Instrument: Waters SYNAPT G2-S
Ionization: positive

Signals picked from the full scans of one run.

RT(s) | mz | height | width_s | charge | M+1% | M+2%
196 | 761.225 | 3.3e2 | 7 | - | - | -
196 | 129.139 | 2.7e2 | 18 | - | - | -
196 | 209.173 | 2.0e2 | 15 | - | - | -
196 | 102.010 | 1.6e2 | 40 | - | - | -
196 | 526.428 | 1.6e2 | 17 | - | - | -
197 | 398.973 | 4.3e2 | 7 | - | - | -
197 | 301.020 | 3.9e2 | 6 | - | - | -
197 | 212.236 | 3.3e2 | 12 | - | - | -
197 | 487.508 | 3.0e2 | 15 | - | - | -
197 | 323.988 | 2.9e2 | 11 | - | - | -
197 | 187.123 | 2.9e2 | 7 | - | - | -
197 | 287.041 | 2.7e2 | 22 | - | - | -
197 | 346.307 | 2.3e2 | 19 | - | - | -
197 | 260.958 | 2.0e2 | 7 | - | - | -
197 | 367.019 | 1.8e2 | 11 | - | - | -
197 | 183.000 | 1.5e2 | 8 | - | - | -
198 | 199.179 | 3.0e2 | 13 | - | - | -
198 | 247.167 | 2.4e2 | 8 | - | - | -
198 | 324.986 | 2.2e2 | 7 | - | - | -
198 | 278.952 | 2.1e2 | 8 | - | - | -
198 | 414.949 | 2.0e2 | 7 | - | - | -
198 | 828.261 | 1.2e2 | 11 | - | - | -
199 | 271.166 | 2.6e2 | 36 | - | - | -
199 | 103.006 | 2.4e2 | 6 | - | - | -
199 | 132.102 | 1.5e2 | 8 | - | - | -
200 | 138.055 | 3.2e2 | 12 | - | - | -
200 | 246.131 | 1.7e2 | 35 | - | - | -
200 | 836.247 | 1.6e2 | 5 | - | - | -
200 | 311.163 | 1.2e2 | 7 | - | - | -
201 | 213.113 | 2.8e2 | 16 | - | - | -
201 | 188.174 | 2.4e2 | 6 | - | - | -
201 | 310.201 | 1.8e2 | 33 | - | - | -
201 | 345.086 | 1.6e2 | 8 | - | - | -
202 | 170.080 | 2.3e2 | 11 | - | - | -
203 | 231.123 | 3.0e2 | 12 | - | - | -
203 | 836.224 | 1.6e2 | 13 | - | - | -
203 | 151.097 | 1.5e2 | 7 | - | - | -
203 | 593.437 | 1.2e2 | 7 | - | - | -
204 | 241.271 | 4.3e2 | 21 | - | - | -
204 | 167.118 | 2.2e2 | 6 | - | - | -
204 | 693.185 | 1.9e2 | 16 | - | - | -
204 | 209.172 | 1.8e2 | 11 | - | - | -
204 | 122.081 | 1.7e2 | 5 | - | - | -
204 | 179.118 | 1.5e2 | 7 | - | - | -
204 | 323.197 | 1.2e2 | 18 | - | - | -
205 | 354.283 | 3.9e2 | 22 | - | - | -
205 | 280.097 | 2.5e2 | 45 | - | - | -
205 | 187.126 | 1.7e2 | 10 | - | - | -
205 | 402.404 | 1.3e2 | 17 | - | - | -
206 | 388.393 | 3.0e2 | 19 | - | - | -
206 | 609.336 | 2.1e2 | 29 | - | - | -
206 | 149.082 | 1.7e2 | 6 | - | - | -
206 | 359.123 | 1.7e2 | 13 | - | - | -
206 | 153.139 | 1.7e2 | 10 | - | - | -
206 | 346.345 | 1.2e2 | 15 | - | - | -
207 | 226.180 | 3.9e2 | 18 | - | - | -
207 | 399.248 | 2.5e2 | 30 | - | - | -
207 | 346.310 | 2.2e2 | 18 | - | - | -
207 | 570.457 | 1.7e2 | 13 | - | - | -
207 | 667.473 | 1.6e2 | 6 | - | - | -
207 | 224.129 | 1.5e2 | 12 | - | - | -
207 | 375.098 | 1.5e2 | 7 | - | - | -
208 | 169.134 | 3.8e2 | 16 | - | - | -
208 | 711.203 | 3.5e2 | 22 | - | - | -
208 | 170.082 | 2.5e2 | 11 | - | - | -
208 | 688.196 | 2.2e2 | 14 | - | - | -
208 | 681.491 | 2.1e2 | 7 | - | - | -
209 | 158.117 | 3.3e2 | 22 | - | - | -
209 | 348.325 | 3.0e2 | 13 | - | - | -
209 | 750.517 | 2.5e2 | 8 | - | - | -
209 | 254.102 | 2.2e2 | 7 | - | - | -
209 | 614.481 | 1.9e2 | 15 | - | - | -
209 | 183.193 | 1.9e2 | 12 | - | - | -
209 | 488.283 | 1.4e2 | 9 | - | - | -
209 | 167.154 | 1.4e2 | 30 | - | - | -
209 | 368.423 | 1.2e2 | 16 | - | - | -
210 | 212.237 | 4.0e2 | 15 | - | - | -
210 | 693.175 | 3.6e2 | 19 | - | - | -
210 | 258.278 | 3.2e2 | 7 | - | - | -
210 | 230.247 | 2.6e2 | 35 | - | - | -
210 | 125.071 | 1.9e2 | 33 | - | - | -
210 | 226.143 | 1.7e2 | 23 | - | - | -
210 | 150.112 | 1.6e2 | 47 | - | - | -
210 | 526.431 | 1.5e2 | 9 | - | - | -
210 | 154.086 | 1.4e2 | 12 | - | - | -
210 | 206.117 | 1.4e2 | 16 | - | - | -
210 | 170.135 | 1.3e2 | 9 | - | - | -
210 | 341.014 | 1.2e2 | 7 | - | - | -
212 | 271.164 | 3.1e2 | 12 | - | - | -
212 | 781.258 | 3.0e2 | 4 | - | - | -
212 | 209.154 | 2.5e2 | 20 | - | - | -
212 | 145.105 | 1.3e2 | 25 | - | - | -
213 | 199.180 | 3.1e2 | 10 | - | - | -
213 | 536.162 | 3.1e2 | 25 | 1 | 56 | 43
213 | 762.212 | 3.0e2 | 18 | - | - | -
213 | 189.113 | 2.7e2 | 5 | - | - | -
213 | 376.355 | 1.9e2 | 10 | - | - | -
213 | 206.128 | 1.7e2 | 12 | - | - | -
214 | 355.068 | 2.7e2 | 12 | - | - | -
214 | 612.173 | 2.4e2 | 9 | - | - | -
214 | 242.281 | 2.2e2 | 10 | - | - | -
214 | 213.110 | 1.6e2 | 8 | - | - | -
215 | 612.181 | 4.3e2 | 18 | 1 | 45 | -
215 | 156.065 | 4.1e2 | 8 | - | - | -
215 | 326.378 | 3.3e2 | 18 | - | - | -
215 | 335.341 | 3.1e2 | 5 | - | - | -
215 | 312.192 | 2.2e2 | 12 | - | - | -
215 | 311.243 | 1.3e2 | 6 | - | - | -
215 | 704.006 | 1.3e2 | 6 | - | - | -
216 | 170.080 | 2.3e2 | 6 | - | - | -
216 | 388.386 | 1.9e2 | 5 | - | - | -
216 | 213.114 | 1.8e2 | 10 | - | - | -
216 | 327.078 | 1.4e2 | 17 | - | - | -
216 | 166.097 | 1.4e2 | 21 | - | - | -
216 | 231.143 | 1.4e2 | 25 | - | - | -
216 | 286.334 | 1.2e2 | 8 | - | - | -
216 | 664.456 | 1.2e2 | 7 | - | - | -
217 | 103.075 | 3.1e2 | 11 | - | - | -
217 | 231.122 | 2.2e2 | 7 | - | - | -
217 | 423.197 | 2.0e2 | 15 | - | - | -
218 | 834.254 | 1.3e2 | 6 | - | - | -
219 | 593.441 | 1.2e2 | 10 | - | - | -
220 | 611.185 | 3.3e2 | 8 | - | - | -
220 | 286.310 | 1.8e2 | 8 | - | - | -
220 | 273.165 | 1.5e2 | 13 | - | - | -
221 | 258.278 | 2.6e2 | 14 | - | - | -
221 | 551.631 | 1.5e2 | 28 | - | - | -
222 | 711.210 | 2.4e2 | 11 | - | - | -
223 | 179.035 | 4.2e2 | 4 | - | - | -
223 | 799.241 | 3.5e2 | 8 | - | - | -
223 | 181.032 | 2.5e2 | 6 | - | - | -
224 | 160.901 | 1.6e2 | 21 | - | - | -
224 | 144.928 | 1.5e2 | 10 | - | - | -
224 | 686.211 | 1.3e2 | 10 | - | - | -
224 | 637.464 | 1.2e2 | 23 | - | - | -
225 | 801.237 | 3.6e2 | 6 | 1 | 49 | 36
225 | 612.184 | 2.4e2 | 8 | - | - | -
226 | 170.082 | 1.8e2 | 20 | - | - | -
228 | 133.064 | 4.1e2 | 12 | - | - | -
228 | 693.177 | 2.8e2 | 8 | 1 | 46 | -
228 | 388.392 | 2.5e2 | 9 | - | - | -
228 | 715.156 | 1.7e2 | 13 | - | - | -
229 | 126.055 | 3.2e2 | 17 | - | - | -
229 | 149.024 | 2.8e2 | 9 | - | - | -
230 | 209.152 | 1.3e2 | 9 | - | - | -
231 | 156.065 | 1.6e2 | 5 | - | - | -
231 | 800.250 | 1.6e2 | 8 | - | - | -
231 | 320.293 | 1.3e2 | 8 | - | - | -
232 | 241.988 | 2.6e2 | 13 | - | - | -
232 | 614.481 | 1.9e2 | 8 | - | - | -
233 | 761.214 | 2.6e2 | 14 | - | - | -
233 | 346.309 | 1.8e2 | 9 | - | - | -
233 | 165.050 | 1.5e2 | 8 | - | - | -
234 | 207.124 | 1.8e2 | 44 | - | - | -
234 | 832.249 | 1.5e2 | 6 | - | - | -
234 | 261.131 | 1.3e2 | 11 | - | - | -
234 | 177.112 | 1.2e2 | 9 | - | - | -
235 | 834.237 | 3.5e2 | 25 | - | - | -
235 | 242.982 | 2.0e2 | 9 | - | - | -
236 | 459.476 | 4.0e2 | 21 | - | - | -
236 | 159.008 | 3.7e2 | 11 | - | - | -
236 | 612.179 | 1.5e2 | 12 | - | - | -
236 | 308.011 | 1.5e2 | 6 | - | - | -
236 | 158.997 | 1.4e2 | 5 | - | - | -
237 | 285.040 | 2.2e2 | 6 | - | - | -
237 | 516.538 | 1.8e2 | 23 | - | - | -
237 | 323.989 | 1.3e2 | 6 | - | - | -
238 | 241.273 | 2.5e2 | 15 | - | - | -
239 | 144.032 | 4.4e2 | 7 | - | - | -
239 | 101.008 | 3.9e2 | 19 | - | - | -
239 | 198.977 | 2.2e2 | 15 | - | - | -
239 | 271.166 | 1.8e2 | 13 | - | - | -
239 | 762.223 | 1.5e2 | 16 | - | - | -
240 | 307.012 | 2.9e2 | 17 | - | - | -
241 | 759.227 | 4.2e2 | 8 | - | - | -
241 | 346.310 | 2.5e2 | 14 | - | - | -
242 | 799.249 | 3.0e2 | 15 | - | - | -
242 | 164.127 | 2.4e2 | 5 | - | - | -
242 | 230.137 | 1.9e2 | 11 | - | - | -
242 | 375.215 | 1.6e2 | 21 | - | - | -
244 | 230.247 | 3.5e2 | 6 | - | - | -
244 | 751.243 | 2.9e2 | 8 | - | - | -
244 | 758.205 | 2.1e2 | 15 | - | - | -
244 | 297.147 | 1.9e2 | 18 | - | - | -
244 | 273.166 | 1.8e2 | 25 | - | - | -
244 | 711.213 | 1.6e2 | 8 | - | - | -
244 | 389.013 | 1.6e2 | 18 | - | - | -
244 | 309.008 | 1.3e2 | 13 | - | - | -
245 | 266.038 | 2.7e2 | 6 | - | - | -
245 | 145.028 | 2.0e2 | 13 | - | - | -
247 | 459.473 | 3.7e2 | 26 | - | - | -
247 | 125.018 | 1.3e2 | 10 | - | - | -
248 | 359.240 | 2.1e2 | 36 | - | - | -
248 | 536.160 | 1.6e2 | 6 | - | - | -
249 | 833.240 | 3.6e2 | 10 | - | - | -
249 | 307.011 | 3.2e2 | 8 | - | - | -
249 | 165.113 | 2.8e2 | 6 | - | - | -
249 | 103.006 | 1.6e2 | 44 | - | - | -
250 | 686.201 | 3.5e2 | 9 | - | - | -
250 | 487.510 | 2.6e2 | 8 | - | - | -
